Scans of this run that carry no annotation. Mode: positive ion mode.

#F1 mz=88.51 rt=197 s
**strong (> 30 %)** 76.999,86.004
**weak (≤ 10 %)** 79.022

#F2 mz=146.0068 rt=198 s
**strong (> 30 %)** 107.000,116.005
**medium (10–30 %)** 125.011
**weak (≤ 10 %)** 79.022,86.004,87.045

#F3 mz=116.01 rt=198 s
**strong (> 30 %)** 75.027,76.999,86.004,93.037,107.000
**medium (10–30 %)** 79.022,88.076,95.009
**weak (≤ 10 %)** 98.069,99.990,108.995

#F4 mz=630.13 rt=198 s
**strong (> 30 %)** 85.029,303.050,377.018
**medium (10–30 %)** 129.054,158.996,185.012,201.006,219.018,359.006,401.018,419.027,485.039
**weak (≤ 10 %)** 143.001,161.012,177.007,203.022,245.033,261.033,304.053,334.063,395.028,503.049

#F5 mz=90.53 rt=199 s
**strong (> 30 %)** 76.999,79.018,86.004,88.000,88.005
**medium (10–30 %)** 78.995,88.024
**weak (≤ 10 %)** 77.989

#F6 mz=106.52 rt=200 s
**strong (> 30 %)** 76.999,86.004
**medium (10–30 %)** 79.055,95.009
**weak (≤ 10 %)** 79.022

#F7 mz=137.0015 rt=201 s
**strong (> 30 %)** 107.000,116.005
**medium (10–30 %)** 76.999,86.004
**weak (≤ 10 %)** 95.009,97.995,125.010

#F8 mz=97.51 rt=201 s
**strong (> 30 %)** 76.999,86.004
**medium (10–30 %)** 95.009
**weak (≤ 10 %)** 79.022

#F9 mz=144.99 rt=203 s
**strong (> 30 %)** 79.022,114.986,121.966,122.019,123.992
**medium (10–30 %)** 103.956,134.920

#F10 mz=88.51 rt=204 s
**strong (> 30 %)** 76.999,86.004
**weak (≤ 10 %)** 77.989,79.022

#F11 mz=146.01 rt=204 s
**strong (> 30 %)** 107.000,116.005
**medium (10–30 %)** 125.011
**weak (≤ 10 %)** 79.022,86.004,87.045

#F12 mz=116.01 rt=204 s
**strong (> 30 %)** 75.027,76.999,86.004,93.037,107.001
**medium (10–30 %)** 95.009
**weak (≤ 10 %)** 79.022,88.076,107.990,108.995

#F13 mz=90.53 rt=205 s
**strong (> 30 %)** 76.999,79.018,86.004,88.000,88.005
**medium (10–30 %)** 88.024
**weak (≤ 10 %)** 77.988,80.109,84.946

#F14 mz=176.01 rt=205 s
**strong (> 30 %)** 107.000,116.005
**medium (10–30 %)** 146.007
**weak (≤ 10 %)** 97.995,125.011,137.002

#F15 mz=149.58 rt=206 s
**strong (> 30 %)** 80.946,116.966,139.982
**medium (10–30 %)** 98.956,105.963,108.017,121.029,136.076,148.063
**weak (≤ 10 %)** 133.040,142.069,144.961

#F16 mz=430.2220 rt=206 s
**strong (> 30 %)** 116.071,189.091,430.222
**medium (10–30 %)** 151.075,165.091,327.159,370.201
**weak (≤ 10 %)** 296.140,329.174

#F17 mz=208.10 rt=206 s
**strong (> 30 %)** 166.050,208.097
**medium (10–30 %)** 149.023
**weak (≤ 10 %)** 123.044

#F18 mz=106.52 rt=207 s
**strong (> 30 %)** 76.999,86.004
**medium (10–30 %)** 79.055,95.009
**weak (≤ 10 %)** 79.022

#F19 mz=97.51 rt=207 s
**strong (> 30 %)** 76.999,86.004
**medium (10–30 %)** 95.009
**weak (≤ 10 %)** 79.022

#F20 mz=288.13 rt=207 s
**strong (> 30 %)** 97.065,146.063
**medium (10–30 %)** 128.053,130.069,192.069
**weak (≤ 10 %)** 98.072,99.080,258.194

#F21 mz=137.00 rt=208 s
**strong (> 30 %)** 86.004,107.000,116.005
**medium (10–30 %)** 76.999
**weak (≤ 10 %)** 95.009,97.995,108.995,125.011

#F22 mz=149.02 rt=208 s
**strong (> 30 %)** 149.023
**medium (10–30 %)** 121.029
**weak (≤ 10 %)** 79.949,93.034,108.017,111.044,115.970,116.966,131.049,138.986

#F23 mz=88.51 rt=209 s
**strong (> 30 %)** 76.999,86.004
**weak (≤ 10 %)** 77.989,79.022

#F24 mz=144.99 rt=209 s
**strong (> 30 %)** 79.022,114.986,121.966,122.019,123.992
**medium (10–30 %)** 103.956,134.920
**weak (≤ 10 %)** 84.960

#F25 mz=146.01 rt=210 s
**strong (> 30 %)** 116.005
**medium (10–30 %)** 107.000
**weak (≤ 10 %)** 79.022,87.045,125.011

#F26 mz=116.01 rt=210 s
**strong (> 30 %)** 75.027,76.999,86.004,93.037
**medium (10–30 %)** 84.053,95.009,107.000
**weak (≤ 10 %)** 79.022,88.076,92.948

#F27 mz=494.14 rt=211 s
**strong (> 30 %)** 100.112,149.071,150.074,282.123,283.126,297.146,298.150
**medium (10–30 %)** 149.083,150.087,162.079,163.082
**weak (≤ 10 %)** 121.089,136.075,151.076,182.063,268.141,279.133,280.140,284.129,285.132,299.153,300.156

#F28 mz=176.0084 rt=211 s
**strong (> 30 %)** 107.000,116.005
**weak (≤ 10 %)** 97.995,125.011,137.001,146.007

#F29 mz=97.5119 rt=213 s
**strong (> 30 %)** 76.999,86.004
**medium (10–30 %)** 95.009
**weak (≤ 10 %)** 79.022

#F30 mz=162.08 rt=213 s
**strong (> 30 %)** 120.056,145.051,162.077
**weak (≤ 10 %)** 135.066

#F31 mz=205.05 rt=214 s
**strong (> 30 %)** 205.046
**medium (10–30 %)** 168.081
**weak (≤ 10 %)** 127.012,135.067,149.023,167.073,188.090

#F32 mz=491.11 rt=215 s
**strong (> 30 %)** 149.071,282.123,297.147
**medium (10–30 %)** 149.083,162.079
**weak (≤ 10 %)** 121.089,136.076,182.063,267.136,268.144,279.136,296.139,328.111

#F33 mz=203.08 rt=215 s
**strong (> 30 %)** 144.044
**medium (10–30 %)** 168.081
**weak (≤ 10 %)** 167.073,186.055,203.081

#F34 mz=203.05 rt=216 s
**strong (> 30 %)** 144.044,203.049
**weak (≤ 10 %)** 168.081,186.055

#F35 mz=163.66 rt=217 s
**strong (> 30 %)** 84.960,121.059,139.982,140.982,146.055,149.034
**medium (10–30 %)** 80.946,81.946,116.967,117.966,120.056,147.058
**weak (≤ 10 %)** 85.964,113.964,122.062,136.070

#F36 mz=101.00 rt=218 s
**strong (> 30 %)** 82.012,83.050
**medium (10–30 %)** 87.002,101.003
**weak (≤ 10 %)** 77.997,86.004

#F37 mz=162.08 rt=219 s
**strong (> 30 %)** 120.056,145.051,162.077
**medium (10–30 %)** 135.067,138.986

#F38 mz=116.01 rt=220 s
**strong (> 30 %)** 75.027,76.999,86.004,93.037
**medium (10–30 %)** 95.009,107.000
**weak (≤ 10 %)** 88.076,107.141

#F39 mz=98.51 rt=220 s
**strong (> 30 %)** 76.999,86.004,87.005
**medium (10–30 %)** 95.009
**weak (≤ 10 %)** 78.000,79.022,80.946,81.070

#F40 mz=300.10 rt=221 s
**strong (> 30 %)** 243.076
**medium (10–30 %)** 165.029,226.073

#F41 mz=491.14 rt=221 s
**strong (> 30 %)** 149.071,282.123,297.147
**medium (10–30 %)** 149.083,162.079,182.063
**weak (≤ 10 %)** 121.089,136.076,268.144,278.128,279.136,296.139,328.111

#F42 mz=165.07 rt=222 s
**strong (> 30 %)** 123.024,165.071
**medium (10–30 %)** 141.978

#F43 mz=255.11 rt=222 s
**strong (> 30 %)** 255.110
**medium (10–30 %)** 100.112
**weak (≤ 10 %)** 98.096

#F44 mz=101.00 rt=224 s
**strong (> 30 %)** 82.012,83.050
**medium (10–30 %)** 77.997,87.002,101.004
**weak (≤ 10 %)** 86.004

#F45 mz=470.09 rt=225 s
**strong (> 30 %)** 149.071,282.123,297.147
**medium (10–30 %)** 149.083,162.079
**weak (≤ 10 %)** 121.089,136.076,279.136,296.139

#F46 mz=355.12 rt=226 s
**strong (> 30 %)** 149.071,282.123,296.139,297.147,355.122
**medium (10–30 %)** 149.083,162.079,281.115
**weak (≤ 10 %)** 136.076,328.111

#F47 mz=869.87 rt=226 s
**strong (> 30 %)** 149.071,282.123,297.147
**medium (10–30 %)** 149.083,162.078,470.087
**weak (≤ 10 %)** 121.089,136.076,249.098,298.150,328.112

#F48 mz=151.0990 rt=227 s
**strong (> 30 %)** 136.076
**medium (10–30 %)** 121.089,151.099
**weak (≤ 10 %)** 122.097

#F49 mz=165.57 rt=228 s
**strong (> 30 %)** 136.076,151.099
**weak (≤ 10 %)** 121.089,122.097,137.079,150.091

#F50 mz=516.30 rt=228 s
**strong (> 30 %)** 202.144
**medium (10–30 %)** 116.071,189.091,327.158,370.201,516.295
**weak (≤ 10 %)** 151.075,165.091

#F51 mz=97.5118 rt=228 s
**strong (> 30 %)** 76.999,86.004
**medium (10–30 %)** 95.009
**weak (≤ 10 %)** 79.022

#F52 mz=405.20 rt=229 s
**strong (> 30 %)** 344.100
**medium (10–30 %)** 136.076,249.098,387.106
**weak (≤ 10 %)** 130.065,221.103,304.068,333.095,361.127

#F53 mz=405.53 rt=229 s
**strong (> 30 %)** 344.100
**medium (10–30 %)** 136.076,249.098,387.106
**weak (≤ 10 %)** 130.065,221.103,304.068,333.095,345.103

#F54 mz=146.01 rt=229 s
**strong (> 30 %)** 107.000,116.005
**medium (10–30 %)** 86.004
**weak (≤ 10 %)** 87.045,125.011

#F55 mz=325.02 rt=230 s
**strong (> 30 %)** 165.066,276.995
**medium (10–30 %)** 243.002,259.992
**weak (≤ 10 %)** 231.002

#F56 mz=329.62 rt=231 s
**strong (> 30 %)** 149.071,182.063,282.123,297.147
**medium (10–30 %)** 120.081,150.091,151.099,162.079,168.102,283.126
**weak (≤ 10 %)** 121.089,136.076,150.074,296.139,298.150

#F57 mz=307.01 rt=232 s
**strong (> 30 %)** 165.066,276.995
**medium (10–30 %)** 231.002,243.002,259.992
**weak (≤ 10 %)** 84.942,132.057

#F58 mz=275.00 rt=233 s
**strong (> 30 %)** 165.066,230.073
**medium (10–30 %)** 257.995
**weak (≤ 10 %)** 82.946,229.005,274.998

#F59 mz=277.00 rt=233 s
**strong (> 30 %)** 165.066,232.070,259.992
**medium (10–30 %)** 84.943,231.002

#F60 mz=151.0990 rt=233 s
**strong (> 30 %)** 136.076
**medium (10–30 %)** 121.089,151.099
**weak (≤ 10 %)** 122.097

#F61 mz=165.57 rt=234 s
**strong (> 30 %)** 136.076,151.099
**weak (≤ 10 %)** 121.089,122.097,137.079,150.091

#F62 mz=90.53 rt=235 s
**strong (> 30 %)** 79.018,86.004,88.000,88.005
**medium (10–30 %)** 76.999,88.024

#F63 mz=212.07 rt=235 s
**strong (> 30 %)** 188.994,197.999,207.005
**medium (10–30 %)** 174.997,184.003,203.061
**weak (≤ 10 %)** 91.055,99.855,160.070

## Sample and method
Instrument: Q Exactive
Run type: standard
Method: Q Exactive
Dose: 10 uM
Material: mixture of 137 standard compounds
Data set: 137 Standarts QE No Background
Tags: Calibration Curve, 137 Standards
